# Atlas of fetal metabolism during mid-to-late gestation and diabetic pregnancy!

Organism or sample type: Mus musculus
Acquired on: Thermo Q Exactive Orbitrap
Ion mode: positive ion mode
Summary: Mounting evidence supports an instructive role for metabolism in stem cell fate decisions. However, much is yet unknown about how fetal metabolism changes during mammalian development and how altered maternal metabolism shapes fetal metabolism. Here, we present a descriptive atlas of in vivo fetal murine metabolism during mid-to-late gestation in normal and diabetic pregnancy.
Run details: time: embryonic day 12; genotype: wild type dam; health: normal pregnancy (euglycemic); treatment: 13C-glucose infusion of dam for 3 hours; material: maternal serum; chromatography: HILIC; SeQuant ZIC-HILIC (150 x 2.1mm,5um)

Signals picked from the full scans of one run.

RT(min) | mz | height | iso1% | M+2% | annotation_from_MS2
1.56 | 678.4685 | 5.1e5 | - | - |
1.56 | 589.5653 | 4.8e5 | - | - |
1.56 | 394.2421 | 3.9e5 | - | - |
1.56 | 383.7633 | 3.4e5 | - | - |
1.56 | 170.0932 | 3.4e5 | - | - |
1.60 | 282.2781 | 3.8e8 | 20 | 2 |
1.60 | 563.5495 | 1.5e8 | 40 | 8 |
1.60 | 561.5340 | 1.1e8 | 40 | - |
1.60 | 170.1172 | 3.2e7 | 10 | - |
1.60 | 559.5184 | 2.6e7 | 42 | - |
1.60 | 299.3047 | 2.1e7 | 18 | - |
1.60 | 347.2894 | 1.7e7 | 21 | 2 |
1.60 | 188.1277 | 1.4e7 | 11 | - | C9H18NO3+
1.60 | 537.5341 | 1.4e7 | 36 | 7 | C34H69N2O2+
1.60 | 153.0907 | 1.0e7 | 9 | - | C9H13O2+
1.60 | 611.5343 | 8.2e6 | 38 | 9 |
1.60 | 376.2319 | 6.6e6 | 25 | - |
1.60 | 393.2584 | 6.2e6 | 22 | - |
1.60 | 609.5186 | 6.0e6 | 40 | - |
1.60 | 135.0802 | 5.3e6 | 12 | - |
1.60 | 330.2629 | 5.2e6 | 21 | - |
1.60 | 243.1824 | 4.9e6 | 24 | - |
1.60 | 155.1063 | 4.0e6 | - | - |
1.60 | 210.1484 | 3.7e6 | 12 | - |
1.60 | 142.1224 | 3.5e6 | - | - |
1.60 | 245.2257 | 3.3e6 | 17 | - |
1.60 | 280.3168 | 3.2e6 | 23 | - |
1.60 | 125.0960 | 3.0e6 | 15 | - |
1.60 | 280.3905 | 2.8e6 | 25 | - |
1.60 | 182.1536 | 2.3e6 | 15 | - |
1.60 | 257.2661 | 2.2e6 | - | - |
1.60 | 265.2520 | 2.0e6 | 19 | - |
1.60 | 152.1067 | 1.6e6 | - | - |
1.60 | 171.1012 | 1.5e6 | - | - |
1.60 | 607.5028 | 1.2e6 | 36 | - |
1.60 | 211.1563 | 1.1e6 | - | - |
1.60 | 764.5358 | 1.0e6 | 61 | - |
1.60 | 416.2267 | 1.0e6 | - | - |
1.60 | 451.1636 | 9.4e5 | - | - |
1.60 | 70.5689 | 8.2e5 | - | - |
1.60 | 193.1220 | 7.8e5 | - | - |
1.60 | 657.5033 | 7.6e5 | - | - |
1.60 | 655.4873 | 7.0e5 | - | - |
1.60 | 93.0701 | 6.3e5 | - | - |
1.60 | 482.4040 | 6.0e5 | - | - |
1.60 | 118.0651 | 5.9e5 | - | - |
1.60 | 585.3734 | 5.9e5 | - | - |
1.60 | 934.5687 | 5.9e5 | - | - |
1.60 | 424.3623 | 5.6e5 | - | - |
1.60 | 171.1247 | 5.5e5 | - | - |
1.60 | 650.4371 | 5.2e5 | - | - |
1.60 | 141.1270 | 5.1e5 | - | - |
1.60 | 341.3154 | 5.0e5 | - | - |
1.60 | 172.0728 | 4.6e5 | - | - |
1.60 | 149.1321 | 4.5e5 | - | - |
1.60 | 313.2841 | 4.4e5 | - | - |
1.60 | 189.1119 | 4.4e5 | - | - |
1.60 | 283.1543 | 3.9e5 | - | - |
1.60 | 526.4306 | 3.7e5 | - | - |
1.60 | 297.3463 | 3.5e5 | - | - |
1.60 | 512.4141 | 3.4e5 | - | - |
1.60 | 327.2630 | 3.4e5 | - | - |
1.60 | 238.2163 | 3.3e5 | - | - |
1.60 | 730.4182 | 3.2e5 | - | - |
1.60 | 140.8857 | 3.0e5 | - | - |
1.60 | 71.0850 | 2.9e5 | - | - |
1.60 | 419.7737 | 2.9e5 | - | - |
1.65 | 280.2626 | 5.7e8 | 20 | 2 |
1.65 | 297.2892 | 5.1e7 | 19 | 2 | C18H37N2O+
1.65 | 296.2575 | 4.8e7 | 21 | 2 |
1.65 | 298.2732 | 3.0e7 | 19 | 2 |
1.65 | 263.2363 | 1.6e7 | 22 | 3 | C18H31O+
1.65 | 535.5185 | 4.7e6 | 40 | - |
1.65 | 404.2182 | 4.1e6 | 24 | 42 |
1.65 | 387.1920 | 3.6e6 | 22 | 15 |
1.65 | 595.5395 | 2.7e6 | 39 | - |
1.65 | 282.4050 | 2.2e6 | - | - |
1.65 | 228.2317 | 1.8e6 | 17 | - |
1.65 | 627.5291 | 1.7e6 | 40 | - |
1.65 | 784.5615 | 1.6e6 | 47 | 20 |
1.65 | 308.2936 | 1.2e6 | - | - |
1.65 | 575.5127 | 1.1e6 | 50 | - |
1.65 | 485.3572 | 1.0e6 | - | - |
1.65 | 300.2889 | 9.9e5 | - | - |
1.65 | 184.1693 | 9.7e5 | - | - |
1.65 | 315.2995 | 8.1e5 | - | - |
1.65 | 659.5179 | 7.9e5 | 40 | - |
1.65 | 123.1167 | 7.8e5 | - | - |
1.65 | 196.1692 | 7.8e5 | - | - |
1.65 | 173.1170 | 7.5e5 | - | - |
1.65 | 599.3887 | 6.6e5 | - | - |
1.65 | 210.1848 | 6.6e5 | - | - |
1.65 | 563.9001 | 6.6e5 | - | - |
1.65 | 684.4453 | 5.8e5 | - | - |
1.65 | 175.1114 | 5.7e5 | - | - |
1.65 | 561.8849 | 4.9e5 | - | - |
1.65 | 914.5438 | 4.8e5 | - | - |
1.65 | 117.0698 | 4.5e5 | - | - |
1.65 | 81.0692 | 4.4e5 | - | - |
1.65 | 277.2158 | 4.2e5 | - | - |
1.65 | 147.1165 | 4.1e5 | - | - |
1.65 | 591.5079 | 3.9e5 | - | - |
1.65 | 192.1378 | 3.7e5 | - | - |
1.65 | 140.3819 | 3.2e5 | - | - |
1.69 | 278.2474 | 9.6e7 | 18 | 4 |
1.69 | 404.2058 | 4.4e7 | 26 | 4 | C22H30NO6+
1.69 | 294.2419 | 2.2e7 | 19 | - |
1.69 | 387.1791 | 1.3e7 | 23 | 4 |
1.69 | 312.2523 | 6.8e6 | 20 | - | C18H34NO3+
1.69 | 310.2367 | 5.8e6 | 19 | - |
1.69 | 280.2129 | 4.6e6 | 13 | - |
1.69 | 295.2736 | 3.6e6 | 24 | - |
1.69 | 403.1742 | 3.3e6 | 28 | - |
1.69 | 292.2263 | 3.1e6 | 16 | - |
1.69 | 577.5289 | 2.5e6 | 47 | - |
1.69 | 270.2422 | 2.5e6 | 16 | - |
1.69 | 316.2108 | 2.3e6 | 20 | - |
1.69 | 557.5029 | 2.2e6 | 45 | - |
1.69 | 579.5448 | 2.2e6 | 39 | - |
1.69 | 261.2207 | 2.1e6 | 23 | - |
1.69 | 280.3083 | 1.7e6 | - | - |
1.69 | 341.2426 | 1.4e6 | 21 | - |
1.69 | 593.5234 | 1.2e6 | - | - |
1.69 | 267.1222 | 1.2e6 | - | - |
1.69 | 280.2834 | 1.2e6 | - | - |
1.69 | 70.0650 | 1.1e6 | - | - |
1.69 | 326.2316 | 1.1e6 | - | - |
1.69 | 111.0806 | 1.0e6 | - | - |
1.69 | 359.2529 | 9.9e5 | - | - |
1.69 | 375.2480 | 9.0e5 | 34 | - |
1.69 | 284.2938 | 9.0e5 | - | - |
1.69 | 280.3249 | 8.8e5 | - | - |
1.69 | 281.2145 | 8.6e5 | - | - |
1.69 | 320.2551 | 8.6e5 | - | - |
1.69 | 280.2374 | 8.4e5 | - | - |
1.69 | 345.2736 | 8.4e5 | - | - |
1.69 | 668.4635 | 7.7e5 | - | - |
1.69 | 216.1591 | 7.5e5 | - | - |
1.69 | 83.0851 | 7.1e5 | - | - |
1.69 | 510.3541 | 6.4e5 | - | - |
1.69 | 329.2790 | 6.1e5 | - | - |
1.69 | 374.2642 | 5.6e5 | - | - |
1.69 | 95.0848 | 5.6e5 | - | - |
1.69 | 468.3883 | 5.5e5 | - | - |
1.69 | 212.2004 | 5.3e5 | - | - |
1.69 | 165.1270 | 5.2e5 | - | - |
1.69 | 247.2416 | 5.1e5 | - | - |
1.69 | 673.4973 | 5.1e5 | - | - |
1.69 | 165.1634 | 4.9e5 | - | - |
1.69 | 128.1068 | 4.9e5 | - | - |
1.69 | 179.1790 | 4.3e5 | - | - |
1.69 | 319.2737 | 4.0e5 | - | - |
1.69 | 143.1064 | 3.9e5 | - | - |
1.69 | 318.2394 | 3.7e5 | - | - |
1.69 | 110.1046 | 3.0e5 | - | - |
1.69 | 109.0649 | 3.0e5 | - | - |
1.69 | 325.3205 | 3.0e5 | - | - |
1.69 | 432.2369 | 3.0e5 | - | - |
1.74 | 524.3698 | 2.4e7 | 29 | 6 | LPC 18:0, C26H54NO7P [M+H]+
1.74 | 256.2628 | 1.3e7 | - | - |
1.74 | 419.1689 | 7.5e6 | 24 | - | C22H27O8+
1.74 | 568.3382 | 7.4e6 | 32 | 7 |
1.74 | 316.2837 | 7.1e6 | 19 | - |
1.74 | 314.2679 | 5.6e6 | 19 | - |
1.74 | 420.2004 | 5.0e6 | 24 | - |
1.74 | 436.1954 | 4.4e6 | 22 | - |
1.74 | 522.3553 | 3.9e6 | 27 | - |
1.74 | 283.1168 | 3.5e6 | 16 | - |
1.74 | 200.2005 | 3.0e6 | 21 | - |
1.74 | 401.1585 | 2.8e6 | 18 | - |
1.74 | 280.2787 | 2.7e6 | - | - |
1.74 | 325.2475 | 2.5e6 | 16 | - |
1.74 | 276.2316 | 2.5e6 | 23 | 26 |
1.74 | 328.2471 | 2.3e6 | 18 | - |
1.74 | 481.4717 | 2.3e6 | 29 | - |
1.74 | 308.2210 | 1.9e6 | - | - |
1.74 | 509.5028 | 1.6e6 | 37 | - |
1.74 | 357.2374 | 1.4e6 | 28 | - |
1.74 | 198.1848 | 1.1e6 | - | - |
1.74 | 334.2496 | 1.1e6 | - | - |
1.74 | 228.1590 | 1.1e6 | - | - |
1.74 | 526.2918 | 9.1e5 | - | - |
1.74 | 279.2315 | 8.5e5 | - | - |
1.74 | 272.1851 | 8.5e5 | - | - |
1.74 | 119.0485 | 7.2e5 | - | - |
1.74 | 217.1542 | 6.4e5 | - | - |
1.74 | 507.4873 | 6.1e5 | - | - |
1.74 | 224.2004 | 6.0e5 | - | - |
1.74 | 323.2320 | 5.8e5 | - | - |
1.74 | 291.2420 | 5.6e5 | - | - |
1.74 | 395.2991 | 5.6e5 | - | - |
1.74 | 105.0700 | 4.6e5 | - | - |
1.74 | 305.2577 | 4.4e5 | - | - |
1.74 | 91.2860 | 4.3e5 | - | - |
1.74 | 242.2110 | 4.2e5 | - | - |
1.74 | 418.1850 | 4.2e5 | - | - |
1.74 | 168.1379 | 3.7e5 | - | - |
1.74 | 137.0958 | 3.6e5 | - | - |
1.74 | 331.2947 | 3.2e5 | - | - |
1.74 | 230.1745 | 3.0e5 | - | - |
